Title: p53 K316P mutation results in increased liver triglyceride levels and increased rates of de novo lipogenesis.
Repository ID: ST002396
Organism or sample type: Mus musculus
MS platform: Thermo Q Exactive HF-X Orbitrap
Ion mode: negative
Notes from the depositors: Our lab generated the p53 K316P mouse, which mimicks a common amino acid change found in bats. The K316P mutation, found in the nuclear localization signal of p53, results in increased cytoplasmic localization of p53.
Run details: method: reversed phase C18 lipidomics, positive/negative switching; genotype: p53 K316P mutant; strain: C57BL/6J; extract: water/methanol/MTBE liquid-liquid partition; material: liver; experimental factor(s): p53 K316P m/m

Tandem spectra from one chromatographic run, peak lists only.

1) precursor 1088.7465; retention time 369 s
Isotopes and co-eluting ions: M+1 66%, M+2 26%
81.0646(23)
101.0709(26)
137.1259(21)
143.1179(42)
155.0818(58)
186.1250(44)
197.1289(100)
220.1985(23)
246.2761(24)
256.2032(40)
257.1629(31)
282.1821(34)
302.2381(57)
483.8972(29)
508.3493(37)
706.0622(35)
893.6221(36)
1088.7429(37)

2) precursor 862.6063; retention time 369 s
60.9766(52)
60.9798(82)
67.9223(35)
103.1009(36)
162.8258(35)
182.1679(36)
184.0519(35)
213.0140(100)
309.8130(39)
565.8970(49)
613.3878(44)

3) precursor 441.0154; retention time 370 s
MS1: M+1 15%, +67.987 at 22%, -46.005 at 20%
62.0344(4)
96.9591(7)
158.8225(3)
178.8485(3)
182.1589(4)
208.2128(3)
441.0162(100)

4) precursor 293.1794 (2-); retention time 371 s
92.9945(2)
96.9590(49)
193.1590(2)
217.4532(3)
229.0288(5)
252.9882(2)
272.9953(2)
293.1793(100)

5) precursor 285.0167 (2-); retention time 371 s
60.6787(8)
65.3747(6)
72.8605(5)
92.8278(5)
143.5647(6)
173.1508(5)
178.9932(6)
216.9894(12)
217.4310(9)
217.4547(8)
239.3656(5)
244.9837(15)
257.0213(100)
264.9897(25)

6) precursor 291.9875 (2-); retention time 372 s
218.8419(5)
228.0250(100)
291.9873(100)

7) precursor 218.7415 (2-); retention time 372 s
60.9845(50)
66.3048(25)
78.4095(23)
95.5030(25)
129.6000(22)
132.9895(45)
141.8154(22)
148.1731(24)
154.9920(38)
170.9869(71)
178.9923(64)
190.9913(28)
191.7431(27)
198.9650(23)
198.9821(100)
198.9996(89)
231.9309(22)

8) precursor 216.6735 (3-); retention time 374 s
53.1946(29)
60.6275(47)
61.9878(39)
67.5289(35)
125.8722(97)
149.0020(47)
157.8627(47)
176.9965(42)
188.8943(80)
197.0028(77)
207.8596(41)
218.8898(100)
302.2278(40)
645.3666(42)

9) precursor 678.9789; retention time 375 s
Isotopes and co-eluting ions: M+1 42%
75.8748(21)
105.8565(19)
166.9919(100)
191.9072(21)
273.1858(21)
302.2343(43)

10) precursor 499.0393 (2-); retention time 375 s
54.8647(10)
55.1334(13)
56.8556(10)
60.7350(18)
89.6331(10)
95.6197(11)
125.0960(13)
137.4212(12)
204.8297(11)
213.0145(15)
216.5125(62)
232.2245(12)
453.0329(100)

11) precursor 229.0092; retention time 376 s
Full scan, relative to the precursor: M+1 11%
215.1012(1)
229.0094(100)

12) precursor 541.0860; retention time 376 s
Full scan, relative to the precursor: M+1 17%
60.9815(11)
60.9847(10)
195.0240(9)
213.0144(96)
215.0630(9)
215.1092(15)
302.2466(11)
326.8593(8)
422.9448(9)
497.0968(100)

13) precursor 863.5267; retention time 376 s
60.9772(88)
60.9800(100)
67.9527(71)
212.9626(67)
213.0140(93)
856.5720(87)

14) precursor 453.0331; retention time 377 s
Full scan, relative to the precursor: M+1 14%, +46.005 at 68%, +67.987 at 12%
83.8703(6)
85.0939(5)
107.9572(5)
143.0107(21)
197.1787(6)
213.0141(50)
218.8522(16)
239.0109(9)
377.2975(5)
453.0342(100)

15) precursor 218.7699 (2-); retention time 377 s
60.6949(45)
75.5586(23)
81.2209(24)
87.5067(22)
88.3643(22)
114.7462(22)
132.9893(33)
141.1502(22)
154.9913(32)
170.9867(72)
178.9918(92)
180.9715(23)
190.9909(27)
198.9816(100)
198.9993(98)
217.1610(93)
228.1379(25)

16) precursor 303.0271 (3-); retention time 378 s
74.2105(6)
75.4853(6)
80.4705(6)
91.7290(6)
120.8479(6)
127.1174(5)
135.5390(6)
216.9881(9)
217.1552(25)
242.9849(7)
254.9859(11)
257.0213(100)
259.8939(7)
260.8180(6)
262.9954(7)
282.9805(24)
353.3228(6)
480.6231(6)
809.6691(7)

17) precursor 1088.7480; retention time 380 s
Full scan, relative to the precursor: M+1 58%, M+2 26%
101.0709(37)
143.1181(56)
155.0820(56)
186.1239(66)
191.0683(31)
197.1295(100)
202.0128(30)
243.8443(27)
256.2027(72)
311.1603(31)
456.5576(39)
504.6720(39)
508.3560(48)
706.1338(53)
1021.4052(37)
1088.7502(44)

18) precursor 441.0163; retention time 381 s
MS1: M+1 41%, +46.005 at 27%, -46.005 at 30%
65.0362(3)
96.9590(5)
204.0699(3)
302.1987(4)
388.3565(4)
441.0170(100)

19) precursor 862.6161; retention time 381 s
60.9774(60)
60.9803(51)
213.0145(100)
302.1897(92)
347.0187(55)
595.1902(51)

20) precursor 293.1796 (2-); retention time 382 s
60.6806(2)
92.9943(2)
96.9590(53)
193.1586(3)
217.4389(2)
217.4627(2)
228.0248(2)
229.0277(4)
252.9894(3)
272.9944(3)
293.1793(100)

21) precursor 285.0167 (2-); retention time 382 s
60.6809(8)
86.9339(7)
97.8135(7)
144.1507(6)
148.7174(8)
178.9922(11)
209.6510(8)
216.9885(13)
217.4440(28)
240.9203(8)
244.9846(19)
256.9914(12)
257.0218(100)
264.9894(23)
301.4123(8)

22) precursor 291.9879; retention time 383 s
60.9805(3)
228.0251(100)
291.9873(100)

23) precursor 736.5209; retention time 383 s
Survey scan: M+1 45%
60.9838(74)
61.3701(34)
225.3465(35)
336.3082(42)
736.5174(100)

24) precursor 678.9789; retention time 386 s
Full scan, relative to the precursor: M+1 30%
56.9732(18)
166.9920(100)
242.1044(19)
262.0019(19)
450.0298(19)

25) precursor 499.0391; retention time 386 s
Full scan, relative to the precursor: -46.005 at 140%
60.9814(24)
213.0130(15)
359.8778(14)
390.4501(12)
408.8911(13)
438.9852(14)
453.0334(100)

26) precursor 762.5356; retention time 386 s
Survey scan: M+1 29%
60.9770(94)
60.9803(100)
131.9960(45)
170.1568(57)

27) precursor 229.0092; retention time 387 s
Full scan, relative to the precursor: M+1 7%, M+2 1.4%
215.1075(1)
229.0091(100)

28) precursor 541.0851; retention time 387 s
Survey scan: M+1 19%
60.8967(8)
60.9878(13)
139.1324(7)
145.0503(7)
148.1953(7)
153.9796(7)
188.9892(6)
195.0228(11)
213.0139(80)
215.0667(11)
215.1093(7)
236.2551(7)
268.7453(7)
302.1838(9)
416.1577(7)
497.0952(100)

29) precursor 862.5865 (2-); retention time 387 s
213.0139(40)
358.4523(42)
434.0294(48)
435.0226(100)
703.7568(37)

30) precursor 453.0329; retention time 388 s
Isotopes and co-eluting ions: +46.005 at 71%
57.0258(5)
92.9947(6)
143.0104(20)
204.8072(4)
213.0137(42)
217.1575(12)
239.0103(6)
356.0816(5)
453.0340(100)

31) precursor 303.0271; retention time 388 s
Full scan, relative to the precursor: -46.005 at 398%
78.0192(12)
104.0472(11)
107.1413(12)
216.9891(43)
254.9852(20)
257.0215(100)
262.9922(14)
282.9818(34)

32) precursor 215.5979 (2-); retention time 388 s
51.4460(14)
60.6280(22)
83.2447(15)
116.9947(18)
122.8936(45)
125.8723(100)
128.9950(15)
157.8627(24)
166.9928(53)
173.1567(16)
186.8975(25)
194.9872(54)
195.0058(18)
218.9181(26)
218.9373(19)

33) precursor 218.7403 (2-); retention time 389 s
58.9704(25)
60.0525(22)
60.6288(26)
132.9897(44)
149.1591(26)
154.9919(42)
159.2386(27)
170.9870(58)
178.9917(60)
190.9896(33)
198.9816(100)
198.9993(73)

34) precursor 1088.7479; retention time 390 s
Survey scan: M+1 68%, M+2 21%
143.1184(37)
144.1023(34)
155.0825(48)
186.1244(45)
197.1295(100)
256.2044(39)
302.2386(45)
893.6277(34)
935.4076(24)
1088.7375(42)

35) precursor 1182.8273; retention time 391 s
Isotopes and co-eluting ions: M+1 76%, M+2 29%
129.2077(75)
152.0558(95)
207.6861(91)
482.0867(100)

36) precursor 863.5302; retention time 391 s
60.9781(51)
126.8788(27)
213.0150(100)
337.3656(28)
399.3187(32)
642.8295(32)
705.8432(32)

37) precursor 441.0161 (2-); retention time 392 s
55.4272(3)
60.9882(6)
77.8006(4)
96.9590(6)
181.2110(3)
213.8086(4)
215.6579(5)
302.1922(5)
302.8196(4)
441.0167(100)

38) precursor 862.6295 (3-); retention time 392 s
218.9285(100)

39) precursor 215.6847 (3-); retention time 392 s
55.4865(15)
60.6281(29)
61.9498(15)
95.4572(15)
95.5755(14)
125.8723(100)
145.9287(15)
157.8620(43)
166.9919(35)
186.8970(22)
194.9874(44)
195.0060(21)
218.9162(47)

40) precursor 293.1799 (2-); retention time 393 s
92.9945(1)
96.9590(49)
193.1595(3)
217.2917(2)
217.3171(2)
229.0287(4)
242.9850(2)
252.9882(2)
293.1793(100)
